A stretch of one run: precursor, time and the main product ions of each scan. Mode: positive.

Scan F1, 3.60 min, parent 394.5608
HIGH, over 30%:
89.059 133.087 177.110 221.138
MID, 10 to 30%:
87.047 134.091 283.174
LOW, up to 10%:
131.069 199.125 371.231

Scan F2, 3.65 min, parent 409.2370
HIGH, over 30%:
89.060 133.083 177.111
MID, 10 to 30%:
90.061 124.082 175.100 178.114 221.135 222.143 407.211

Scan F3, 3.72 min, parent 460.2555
HIGH, over 30%:
89.058 133.085 177.112
MID, 10 to 30%:
117.090 144.075 155.098 166.086 221.136 283.174
LOW, up to 10%:
254.141

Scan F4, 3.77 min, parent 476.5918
HIGH, over 30%:
89.060 133.085 177.112
MID, 10 to 30%:
87.042 221.138 283.177 415.252
LOW, up to 10%:
155.094 232.126 265.162

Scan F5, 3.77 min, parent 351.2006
HIGH, over 30%:
212.912 349.204
MID, 10 to 30%:
221.077 230.923 253.072 303.868 308.864 310.980 333.204 334.903

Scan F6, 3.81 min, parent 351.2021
HIGH, over 30%:
215.070 233.070 270.854 275.070 275.932 277.135 296.862 321.909 333.198 349.196

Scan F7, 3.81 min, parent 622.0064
HIGH, over 30%:
163.075 203.991 216.129 269.944 351.954 368.018 377.132 437.863 540.005 604.401

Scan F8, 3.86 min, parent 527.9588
HIGH, over 30%:
89.060 133.084 177.112
MID, 10 to 30%:
178.112 210.112 221.137 287.175 309.190 311.217 419.060

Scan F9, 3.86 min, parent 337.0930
HIGH, over 30%:
335.184
MID, 10 to 30%:
135.079 171.054 222.972 251.078 268.956 303.193 308.912 317.179 321.204

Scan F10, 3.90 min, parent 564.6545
HIGH, over 30%:
89.059 133.085 177.111 221.137 283.176
MID, 10 to 30%:
134.087 191.069 195.119 365.166 422.138

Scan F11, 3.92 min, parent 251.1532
HIGH, over 30%:
173.121 179.066 181.089 198.922 209.946 232.960 233.172 234.958 240.939
MID, 10 to 30%:
204.921

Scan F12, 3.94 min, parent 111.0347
HIGH, over 30%:
80.016 97.028
MID, 10 to 30%:
99.011 109.040

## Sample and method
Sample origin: Homo sapiens
Instrument: maXis
Run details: clinical group: healthy; material: facial skin swab; method: C18 reverse phase, ESI positive, maXis; extract: ethanol-water 1:1
Data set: Shiseido skin samples
